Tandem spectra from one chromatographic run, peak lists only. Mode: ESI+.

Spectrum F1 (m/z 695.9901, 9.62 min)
87.0456(10000)
117.0947(2211)
175.1342(877)
200.1227(877)
203.1330(2590)
261.1778(856)
675.4587(970)
676.4559(549)
693.4891(635)

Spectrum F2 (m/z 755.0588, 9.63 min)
99.0826(5142)
115.0768(4739)
117.0931(10000)
157.1274(4338)
175.1364(4377)
233.1800(9478)
291.2253(3655)
313.2081(5542)
506.3582(4055)
621.4407(3735)

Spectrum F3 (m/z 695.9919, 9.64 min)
87.0464(10000)
117.0930(1134)
145.0898(983)
175.1365(1041)
203.1330(1583)
233.1798(793)
261.1758(840)
341.2023(813)
675.4637(1359)
675.9648(979)

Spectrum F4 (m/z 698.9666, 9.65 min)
87.0457(2845)
145.0886(415)
203.1326(902)
226.9544(235)
417.2583(625)
591.3896(256)
631.5073(568)
675.4677(861)
675.9717(676)
698.9679(10000)

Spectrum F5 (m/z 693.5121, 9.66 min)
87.0454(10000)
88.0492(1137)
117.0933(1329)
145.0925(1066)
175.1347(1031)
203.1325(2183)
261.1727(773)
341.2036(703)
675.4655(1208)
691.4756(1814)

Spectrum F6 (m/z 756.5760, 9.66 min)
117.0921(504)
175.1367(437)
233.1793(327)
389.2568(274)
447.3036(325)
505.3441(302)
563.3874(230)
621.4316(260)
631.5055(194)
756.5763(10000)

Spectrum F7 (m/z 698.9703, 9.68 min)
87.0462(3012)
145.0902(290)
203.1333(908)
229.1468(379)
417.2572(401)
475.2967(399)
631.5090(900)
675.4646(585)
675.9676(392)
698.9702(10000)

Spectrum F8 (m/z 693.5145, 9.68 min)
87.0461(10000)
117.0943(1448)
145.0856(621)
200.1263(686)
203.1324(2913)
359.2108(692)
417.2582(843)
475.2979(805)
675.4676(924)
691.4891(1237)

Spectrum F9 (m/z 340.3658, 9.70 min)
88.0776(1426)
184.8942(681)
340.3640(10000)

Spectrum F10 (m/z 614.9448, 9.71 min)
99.0832(1855)
115.0791(3879)
157.1263(3667)
175.1362(1620)
429.2813(2281)
594.4273(1813)
594.9340(2581)
611.4141(3923)
611.9067(10000)
612.4078(5864)

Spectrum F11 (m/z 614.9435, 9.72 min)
87.0458(4231)
99.0796(2385)
157.1248(7646)
175.1382(1675)
594.4210(3164)
594.9252(1556)
611.4012(2166)
611.9056(10000)
612.4091(2708)
612.9187(1760)

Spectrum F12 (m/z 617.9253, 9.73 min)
157.1251(633)
393.9753(628)
413.9843(761)
455.9896(600)
457.9916(661)
476.0064(761)
478.0026(661)
540.0164(4075)
558.0316(1388)
617.9263(10000)

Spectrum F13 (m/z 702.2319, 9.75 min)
223.0680(6230)
285.0147(2600)
299.0682(4619)
355.0795(10000)
356.0787(4463)
359.0397(3052)
429.0984(2498)
698.4665(3269)
698.9707(8047)
699.4698(4971)

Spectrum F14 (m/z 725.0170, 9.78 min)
87.0457(10000)
117.0928(1838)
145.0882(2096)
175.1369(1465)
200.1293(1201)
203.1329(3970)
261.1765(1241)
417.2574(1486)
704.9904(1791)
705.4925(1140)

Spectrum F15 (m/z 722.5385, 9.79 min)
87.0462(10000)
117.0947(1879)
145.0876(1484)
175.1404(1089)
200.1284(1566)
203.1316(3906)
261.1738(1075)
341.2012(1055)
417.2534(1375)
591.3959(967)

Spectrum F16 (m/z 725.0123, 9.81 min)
87.0460(10000)
88.0489(875)
117.0939(1362)
145.0879(950)
200.1253(955)
203.1326(2539)
261.1776(842)
417.2578(781)
475.2982(723)
704.9907(723)

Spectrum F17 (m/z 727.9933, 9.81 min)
87.0464(2873)
200.1263(438)
203.1316(1025)
261.1759(548)
704.4868(574)
704.9894(411)
724.8329(670)
725.1635(586)
725.4988(428)
727.9931(10000)

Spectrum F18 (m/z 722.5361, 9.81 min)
81.0334(792)
87.0469(10000)
175.1367(1063)
200.1258(842)
203.1338(2395)
233.1814(993)
341.2007(825)
538.5308(1000)
539.5363(1606)
557.5481(1110)

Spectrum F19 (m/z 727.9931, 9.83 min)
87.0469(3038)
200.1256(386)
203.1319(607)
417.2567(396)
704.4919(452)
704.9885(423)
724.8405(705)
725.1654(926)
725.5056(504)
727.9955(10000)

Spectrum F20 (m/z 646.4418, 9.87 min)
99.0829(693)
115.0795(510)
157.1064(312)
157.1259(1553)
158.1312(422)
226.9574(297)
353.2385(323)
623.4465(696)
623.9509(365)
646.4481(10000)

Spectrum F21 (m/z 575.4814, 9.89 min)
158.9685(354)
163.0430(525)
346.7994(281)
573.3792(1102)
573.4638(350)
573.5088(420)
575.4808(10000)

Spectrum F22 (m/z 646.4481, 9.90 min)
99.0839(414)
157.1270(1118)
215.1699(446)
295.1938(390)
429.2956(306)
623.4340(561)
623.9437(366)
643.4761(272)
644.4977(268)
646.4445(10000)

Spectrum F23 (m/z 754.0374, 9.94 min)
87.0463(10000)
117.0941(905)
145.0909(1017)
175.1334(889)
200.1251(1001)
203.1342(2334)
261.1753(1537)
417.2567(1055)
475.3047(723)
733.5124(1022)

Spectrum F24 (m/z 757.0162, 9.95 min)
87.0461(2742)
145.0892(314)
203.1335(950)
261.1748(423)
319.2245(256)
399.2449(256)
623.4767(437)
733.5040(337)
734.0023(310)
757.0166(10000)

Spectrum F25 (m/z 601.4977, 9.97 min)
89.0627(53)
158.9677(124)
352.8466(89)
598.4789(137)
599.4703(82)
601.4971(10000)

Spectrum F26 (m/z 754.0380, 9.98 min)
87.0464(10000)
117.0937(1219)
145.0878(1037)
175.1370(858)
200.1266(1136)
203.1333(3975)
233.1824(1047)
261.1755(1615)
417.2570(1276)
623.4802(1914)

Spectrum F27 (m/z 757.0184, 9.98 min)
87.0464(3059)
145.0912(335)
200.1263(753)
203.1333(912)
261.1786(444)
417.2606(358)
623.4774(1743)
624.4835(605)
733.5158(470)
757.0170(10000)

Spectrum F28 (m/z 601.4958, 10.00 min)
90.9791(164)
158.9682(263)
184.8969(109)
226.9581(252)
279.2401(190)
599.4302(214)
599.4802(154)
601.4963(10000)

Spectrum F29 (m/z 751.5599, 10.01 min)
87.0463(10000)
117.0938(1230)
145.0897(889)
175.1365(1298)
203.1344(2830)
233.1807(864)
261.1754(1223)
399.2440(914)
417.2598(859)
623.4891(889)

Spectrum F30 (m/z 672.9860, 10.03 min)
87.0482(1707)
99.0817(1989)
157.1251(8340)
215.1702(1617)
646.4505(1661)
652.4654(3206)
669.4464(6396)
669.9490(10000)
670.4499(3828)
670.9569(2285)

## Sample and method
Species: Mus musculus
Acquired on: maXis
Study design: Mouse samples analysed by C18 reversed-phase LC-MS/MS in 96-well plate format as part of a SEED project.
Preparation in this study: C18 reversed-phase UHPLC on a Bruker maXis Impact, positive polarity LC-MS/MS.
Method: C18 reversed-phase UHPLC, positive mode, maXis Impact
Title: SEED - select analysis files
MassIVE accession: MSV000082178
